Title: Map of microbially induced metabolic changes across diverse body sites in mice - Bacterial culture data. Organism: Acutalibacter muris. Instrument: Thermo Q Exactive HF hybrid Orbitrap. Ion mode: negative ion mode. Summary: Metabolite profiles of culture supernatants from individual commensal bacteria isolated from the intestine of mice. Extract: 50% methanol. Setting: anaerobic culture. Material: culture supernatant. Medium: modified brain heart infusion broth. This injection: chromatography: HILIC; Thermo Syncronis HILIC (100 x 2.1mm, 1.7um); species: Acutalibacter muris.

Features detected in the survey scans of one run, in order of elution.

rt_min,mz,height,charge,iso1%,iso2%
0.05,100.926,1.7e4,-,-,-
0.11,100.914,2.0e4,-,-,-
0.14,100.926,1.7e4,-,-,-
0.29,100.926,1.7e4,-,-,-
0.33,117.928,1.8e4,-,-,-
0.35,100.926,2.0e4,-,-,-
0.36,83.025,4.9e4,-,-,-
0.46,100.926,1.3e4,-,-,-
0.49,374.243,8.4e4,-,-,-
0.49,115.897,2.0e4,-,-,-
0.51,239.128,2.8e4,-,-,-
0.51,355.156,1.1e4,-,-,-
0.53,297.732,3.8e4,1,15,51
0.53,295.734,2.9e4,-,-,-
0.55,223.027,8.3e4,-,-,-
0.55,167.836,5.6e4,-,-,-
0.55,169.833,4.9e4,-,-,-
0.55,180.066,4.5e4,-,-,-
0.55,100.914,4.1e4,-,-,-
0.55,137.024,3.9e4,-,-,-
0.55,311.221,3.4e4,-,-,-
0.55,115.897,3.3e4,-,-,-
0.55,171.831,2.1e4,-,-,-
0.55,169.834,2.1e4,-,-,-
0.55,144.890,1.7e4,-,-,-
0.55,171.830,1.4e4,-,-,-
0.57,163.897,4.3e4,-,-,-
0.57,129.936,3.1e4,-,-,-
0.57,92.928,3.0e4,-,-,-
0.57,119.907,2.8e4,-,-,-
0.57,212.936,2.7e4,-,-,-
0.57,164.071,2.1e4,-,-,-
0.57,504.775,1.5e4,-,-,-
0.57,165.894,1.3e4,-,-,-
0.57,174.925,1.3e4,-,-,-
0.58,83.025,1.1e5,-,-,-
0.58,235.925,9.3e4,-,-,-
0.58,529.800,8.4e4,-,-,-
0.58,68.014,8.1e4,-,-,-
0.58,171.946,6.1e4,-,-,-
0.58,131.071,5.8e4,-,-,-
0.58,541.784,5.5e4,-,-,-
0.58,189.920,5.4e4,-,-,-
0.58,101.941,5.1e4,-,-,-
0.58,138.019,4.5e4,-,-,-
0.58,97.931,4.4e4,-,-,-
0.58,102.933,4.3e4,-,-,-
0.58,145.930,4.0e4,-,-,-
0.58,340.858,4.0e4,-,-,-
0.58,190.949,3.7e4,-,-,-
0.58,260.915,3.7e4,-,-,-
0.58,496.786,3.5e4,-,-,-
0.58,498.786,3.4e4,1,24,-
0.58,136.894,3.2e4,-,-,-
0.58,330.103,3.2e4,-,-,-
0.58,102.948,2.9e4,-,-,-
0.58,83.930,2.9e4,-,-,-
0.58,342.853,2.6e4,-,-,-
0.58,108.935,2.3e4,-,-,-
0.58,101.924,2.3e4,-,-,-
0.58,188.949,2.1e4,-,-,-
0.58,201.956,2.0e4,-,-,-
0.58,338.857,1.9e4,-,-,-
0.58,184.933,1.9e4,-,-,-
0.58,104.928,1.7e4,-,-,-
0.58,527.804,1.7e4,-,-,-
0.58,611.766,1.5e4,-,-,-
0.58,196.921,1.5e4,-,-,-
0.58,138.889,1.5e4,-,-,-
0.58,84.990,1.5e4,-,-,-
0.58,150.916,1.4e4,-,-,-
0.58,202.907,1.4e4,-,-,-
0.58,262.910,1.3e4,-,-,-
0.58,182.899,1.2e4,-,-,-
0.58,188.932,1.2e4,-,-,-
0.58,292.853,1.2e4,-,-,-
0.58,539.784,1.2e4,-,-,-
0.58,243.967,1.1e4,-,-,-
0.58,115.896,1.1e4,-,-,-
0.58,185.949,1.1e4,-,-,-
0.59,100.926,1.1e5,-,-,-
0.59,128.959,5.9e4,-,-,-
0.59,157.011,4.4e4,-,-,-
0.59,158.081,2.8e4,-,-,-
0.59,137.035,2.2e4,-,-,-
0.59,116.035,2.1e4,-,-,-
0.59,111.019,1.7e4,-,-,-
0.59,144.066,1.6e4,-,-,-
0.59,179.891,1.4e4,-,-,-
0.59,299.917,1.4e4,-,-,-
0.59,180.899,1.3e4,-,-,-
0.59,225.896,1.2e4,-,-,-
0.59,270.941,1.1e4,-,-,-
0.59,102.019,1.1e4,-,-,-
0.59,87.008,1.1e4,-,-,-
0.60,215.867,1.3e4,-,-,-
0.62,205.839,6.2e4,-,-,-
0.62,207.836,5.5e4,-,-,-
0.62,244.849,2.4e4,-,-,-
0.62,125.873,1.7e4,-,-,-
0.62,209.833,1.4e4,-,-,-
0.62,269.836,1.4e4,-,-,-
0.63,297.732,6.9e4,1,13,50
0.63,295.734,5.6e4,1,13,-
0.63,141.001,2.3e4,-,-,-
0.63,246.846,2.3e4,-,-,-
0.63,271.833,1.6e4,-,-,-
0.63,136.051,1.5e4,-,-,-
0.63,263.771,1.4e4,-,-,-
0.64,291.784,2.9e4,1,16,104
0.64,100.926,2.9e4,-,-,-
0.64,156.012,2.1e4,-,-,-
0.64,249.842,1.4e4,-,-,-
0.64,261.774,1.3e4,-,-,-
0.65,153.868,5.7e4,-,-,-
0.65,230.868,4.8e4,-,-,-
0.65,131.944,2.8e4,-,-,-
0.65,298.855,1.2e4,-,-,-
0.67,180.102,9.2e4,-,-,-
0.67,166.050,6.2e4,-,-,-
0.67,141.019,4.5e4,-,-,-
0.67,242.139,3.2e4,-,-,-
0.67,159.011,2.4e4,-,-,-
0.67,431.182,2.4e4,-,-,-
0.67,138.019,2.4e4,-,-,-
0.67,123.008,1.9e4,-,-,-
0.68,146.923,1.1e5,-,-,-
0.68,200.092,1.1e5,-,-,-
0.68,192.928,1.0e5,-,-,-
0.68,100.926,5.6e4,-,-,-
0.68,313.835,4.7e4,1,10,-
0.68,195.113,4.2e4,-,-,-
0.68,148.918,4.1e4,-,-,-
0.68,90.933,4.0e4,-,-,-
0.68,131.071,3.9e4,-,-,-
0.68,194.923,3.7e4,-,-,-
0.68,328.808,3.1e4,1,27,11
0.68,310.840,1.8e4,1,18,-
0.68,260.915,1.4e4,-,-,-
0.68,159.065,1.1e4,-,-,-
0.68,555.213,1.1e4,-,-,-
0.69,73.970,7.0e4,-,-,-
0.69,135.894,5.5e4,-,-,-
0.69,152.035,5.0e4,-,-,-
0.69,84.009,4.0e4,-,-,-
0.69,110.035,3.9e4,-,-,-
0.69,157.011,3.7e4,-,-,-
0.69,200.128,3.3e4,-,-,-
0.69,169.833,2.6e4,-,-,-
0.69,102.956,2.6e4,-,-,-
0.69,139.944,2.3e4,-,-,-
0.69,167.836,2.3e4,-,-,-
0.69,180.066,1.8e4,-,-,-
0.69,191.019,1.7e4,-,-,-
0.69,184.933,1.7e4,-,-,-
0.69,84.990,1.6e4,-,-,-
0.69,215.885,1.5e4,-,-,-
0.69,142.050,1.3e4,-,-,-
0.69,137.891,1.3e4,-,-,-
0.69,136.894,1.3e4,-,-,-
0.69,150.889,1.2e4,-,-,-
0.69,178.050,1.2e4,-,-,-
0.70,187.097,8.9e4,-,-,-
0.70,182.988,8.6e4,-,-,-
0.70,201.801,8.1e4,-,-,-
0.70,329.232,7.5e4,1,15,-
0.70,193.815,3.9e4,-,-,-
0.70,126.928,3.8e4,-,-,-
0.70,100.914,3.8e4,-,-,-
0.70,145.050,3.7e4,-,-,-
0.70,170.045,3.4e4,-,-,-
0.70,141.020,2.8e4,-,-,-
0.70,213.069,2.8e4,-,-,-
0.70,213.888,2.8e4,-,-,-
0.70,160.841,2.5e4,-,-,-
0.70,128.928,2.3e4,-,-,-
0.70,162.838,2.2e4,-,-,-
0.70,229.097,2.2e4,-,-,-
0.70,228.993,1.9e4,-,-,-
0.70,176.071,1.7e4,-,-,-
0.70,144.890,1.6e4,-,-,-
0.70,255.821,1.4e4,-,-,-
0.70,173.895,1.3e4,-,-,-
0.70,257.818,1.3e4,-,-,-
0.70,327.216,1.1e4,-,-,-
0.71,543.779,9.7e4,-,-,-
0.71,107.956,7.8e4,-,-,-
0.71,100.952,4.1e4,1,9,-
0.71,155.865,3.6e4,-,-,-
0.71,100.926,2.8e4,-,-,-
0.71,141.923,2.6e4,-,-,-
0.71,146.927,2.5e4,-,-,-
0.71,139.001,2.2e4,-,-,-
0.71,121.004,2.0e4,-,-,-
0.71,541.784,1.8e4,-,-,-
0.71,269.787,1.5e4,-,-,-
0.71,219.832,1.3e4,-,-,-
0.71,643.704,1.2e4,-,-,-
0.71,271.784,1.2e4,-,-,-
0.73,235.819,1.0e5,-,-,-
0.73,194.905,8.5e4,-,-,-
0.73,198.863,7.1e4,-,-,-
0.73,269.044,6.7e4,1,13,-
0.73,232.931,6.4e4,1,14,-
0.73,199.850,4.9e4,-,-,-
0.73,245.848,4.4e4,-,-,-
0.73,253.793,4.3e4,-,-,-
0.73,232.824,4.2e4,-,-,-
0.73,202.856,3.8e4,-,-,-
0.73,100.945,3.7e4,-,-,-
0.73,273.901,3.6e4,-,-,-
0.73,255.790,3.0e4,-,-,-
0.73,334.744,2.9e4,1,29,-
0.73,176.874,2.8e4,-,-,-
0.73,193.929,2.6e4,-,-,-
0.73,237.816,2.4e4,-,-,-
0.73,242.853,2.1e4,-,-,-
0.73,469.779,2.1e4,-,-,-
0.73,307.879,1.9e4,-,-,-
0.73,218.824,1.6e4,-,-,-
0.73,188.941,1.5e4,-,-,-
0.73,300.783,1.4e4,1,29,-
0.73,218.816,1.4e4,-,-,-
0.73,106.986,1.4e4,-,-,-
0.73,228.853,1.1e4,-,-,-
0.73,369.712,1.1e4,-,-,-
0.73,220.813,1.1e4,-,-,-
0.73,290.852,1.1e4,-,-,-
0.74,157.900,1.0e5,1,13,-
0.74,130.944,1.0e5,-,-,-
0.74,94.004,7.9e4,-,-,-
0.74,118.926,5.0e4,-,-,-
0.74,229.936,2.8e4,-,-,-
0.74,205.914,2.6e4,-,-,-
0.74,169.904,2.1e4,-,-,-
0.74,180.890,1.8e4,-,-,-
0.74,415.694,1.8e4,-,-,-
0.74,390.868,1.6e4,-,-,-
0.74,230.868,1.6e4,-,-,-
0.74,257.855,1.4e4,-,-,-
0.74,198.873,1.2e4,-,-,-
0.74,331.855,1.1e4,-,-,-
0.75,114.934,9.4e4,-,-,-
0.75,186.924,2.0e4,-,-,-
0.75,140.931,1.5e4,-,-,-
0.75,98.955,1.3e4,-,-,-
0.76,416.702,2.8e4,1,43,-
0.78,273.977,6.1e4,1,8,-
0.78,226.829,5.0e4,-,-,-
0.78,183.897,4.4e4,-,-,-
0.78,275.832,4.2e4,-,-,-
0.78,399.699,3.8e4,1,43,-
0.78,277.830,2.0e4,-,-,-
0.78,137.904,1.8e4,-,-,-
0.78,157.870,1.6e4,-,-,-
0.78,185.894,1.3e4,-,-,-
0.79,316.777,6.5e4,1,34,7
0.79,217.853,4.0e4,1,6,-
0.79,299.775,2.7e4,1,34,-
0.79,154.980,2.1e4,-,-,-
0.79,214.858,1.7e4,-,-,-
0.79,218.851,1.3e4,-,-,-
0.79,206.903,1.1e4,-,-,-
0.80,134.865,2.7e4,-,-,-
0.80,226.801,2.6e4,-,-,-
0.80,294.829,2.1e4,1,31,-
0.80,57.975,2.1e4,-,-,-
0.80,161.913,1.8e4,-,-,-
0.80,231.032,1.6e4,-,-,-
0.80,235.895,1.4e4,-,-,-
0.80,228.797,1.1e4,-,-,-
0.81,316.737,1.1e5,-,-,-
0.81,224.802,9.0e4,-,-,-
0.81,178.880,8.1e4,1,3,41
0.81,61.988,7.9e4,-,-,-
0.81,244.003,7.8e4,-,-,-
0.81,217.016,7.7e4,-,-,-
0.81,108.935,5.7e4,-,-,-
0.81,318.736,5.2e4,-,-,-
0.81,157.871,5.2e4,-,-,-
0.81,249.807,5.2e4,-,-,-
0.81,138.019,4.3e4,-,-,-
0.81,157.870,3.5e4,-,-,-
0.81,121.913,3.4e4,-,-,-
0.81,215.001,3.2e4,-,-,-
0.81,151.947,3.0e4,-,-,-
0.81,110.933,2.6e4,-,-,-
0.81,93.009,2.2e4,-,-,-
0.81,190.841,1.8e4,-,-,-
0.81,234.831,1.8e4,-,-,-
0.81,226.799,1.7e4,-,-,-
0.81,152.925,1.7e4,-,-,-
0.81,123.911,1.4e4,-,-,-
0.81,98.906,1.2e4,-,-,-
0.83,315.769,3.4e4,-,-,-
0.83,215.845,1.6e4,-,-,-
0.83,125.035,1.4e4,-,-,-
0.83,163.060,1.1e4,-,-,-
0.84,228.123,1.1e5,-,-,-
0.84,131.071,5.9e4,-,-,-
0.84,189.920,4.9e4,-,-,-
0.84,127.039,4.8e4,-,-,-
0.84,167.045,4.6e4,-,-,-
0.84,468.999,3.3e4,-,-,-
0.84,299.160,3.0e4,-,-,-
0.84,105.001,2.9e4,-,-,-
0.84,187.097,2.3e4,-,-,-
0.84,136.051,1.8e4,-,-,-
0.84,228.853,1.5e4,-,-,-
0.84,313.175,1.3e4,-,-,-
0.84,101.924,1.3e4,-,-,-
0.84,83.930,1.1e4,-,-,-
0.85,138.055,5.4e4,-,-,-
0.85,329.232,5.0e4,1,16,-
0.85,100.926,5.0e4,1,6,-
0.85,117.055,3.9e4,-,-,-
0.85,214.107,3.5e4,-,-,-
0.85,171.011,3.3e4,-,-,-
0.85,101.941,3.3e4,-,-,-
0.85,97.931,3.1e4,-,-,-
0.85,124.040,2.2e4,-,-,-
0.85,146.927,2.2e4,-,-,-
0.85,145.930,1.8e4,-,-,-
0.85,173.081,1.7e4,-,-,-
0.85,226.115,1.5e4,-,-,-
0.85,118.924,1.5e4,-,-,-
0.87,145.050,8.2e4,1,6,-
0.87,125.024,7.0e4,1,3,-
0.87,269.787,1.3e4,-,-,-
0.88,235.819,4.4e4,-,-,-
0.88,245.848,2.7e4,-,-,-
0.88,162.055,2.4e4,-,-,-
0.88,232.824,2.2e4,-,-,-
0.88,237.816,1.4e4,-,-,-
0.88,242.853,1.2e4,-,-,-
0.88,334.743,1.2e4,1,37,-
0.89,140.035,5.7e4,1,4,-
0.89,122.024,3.0e4,-,-,-
0.89,110.035,2.0e4,-,-,-
0.89,184.061,1.6e4,-,-,-
0.89,289.972,1.4e4,-,-,-
0.90,110.024,4.0e4,-,-,-
0.90,214.086,2.4e4,-,-,-
0.90,153.030,1.4e4,-,-,-
0.90,279.943,1.1e4,-,-,-
0.92,109.029,8.3e4,-,-,-
0.92,187.097,2.8e4,-,-,-
0.92,323.097,2.5e4,-,-,-
0.92,153.019,2.5e4,-,-,-
0.92,345.079,2.0e4,-,-,-
0.92,321.885,1.9e4,-,-,-
0.92,323.882,1.8e4,-,-,-
0.92,114.019,1.6e4,-,-,-
0.92,305.967,1.6e4,-,-,-
0.92,245.006,1.3e4,-,-,-
0.92,261.977,1.3e4,-,-,-
0.92,328.957,1.2e4,-,-,-
0.92,219.003,1.2e4,-,-,-
0.92,255.821,1.1e4,-,-,-
0.92,261.970,1.1e4,-,-,-
0.93,100.926,6.2e4,-,-,-
0.93,84.009,3.0e4,-,-,-
0.93,128.959,3.0e4,-,-,-
0.93,157.967,2.4e4,-,-,-
0.93,235.925,1.3e4,-,-,-
0.93,360.933,1.3e4,-,-,-
0.93,87.008,1.2e4,-,-,-
0.93,139.944,1.2e4,-,-,-
0.93,157.930,1.2e4,-,-,-
0.94,183.933,8.2e4,1,3,-
0.94,128.035,7.6e4,1,5,-
0.94,190.927,7.2e4,-,-,-
0.94,146.938,6.2e4,-,-,-
0.94,83.025,5.9e4,-,-,-
0.94,202.964,4.0e4,-,-,-
0.94,201.801,3.7e4,-,-,-
0.94,500.782,3.3e4,-,-,-
0.94,197.045,2.7e4,-,-,-
0.94,171.027,2.7e4,-,-,-
0.94,268.079,2.0e4,-,-,-
0.94,185.962,1.9e4,-,-,-
0.94,193.815,1.9e4,-,-,-
0.94,300.016,1.8e4,-,-,-
0.94,309.144,1.7e4,1,18,-
0.94,502.777,1.4e4,-,-,-
0.94,246.846,1.2e4,-,-,-
0.94,362.930,1.2e4,-,-,-
0.95,200.128,8.3e4,1,8,-
0.95,131.034,6.7e4,-,-,-
0.95,163.039,6.4e4,1,7,-
0.95,297.732,5.1e4,1,11,43
0.95,295.735,3.4e4,1,14,-
0.95,318.206,2.1e4,1,20,-
0.95,172.079,1.2e4,-,-,-
0.95,498.781,1.2e4,-,-,-
0.95,213.888,1.1e4,-,-,-
0.97,233.048,4.0e4,1,10,-
0.97,543.779,2.2e4,-,-,-
0.97,182.988,1.6e4,-,-,-
0.97,255.790,1.6e4,-,-,-
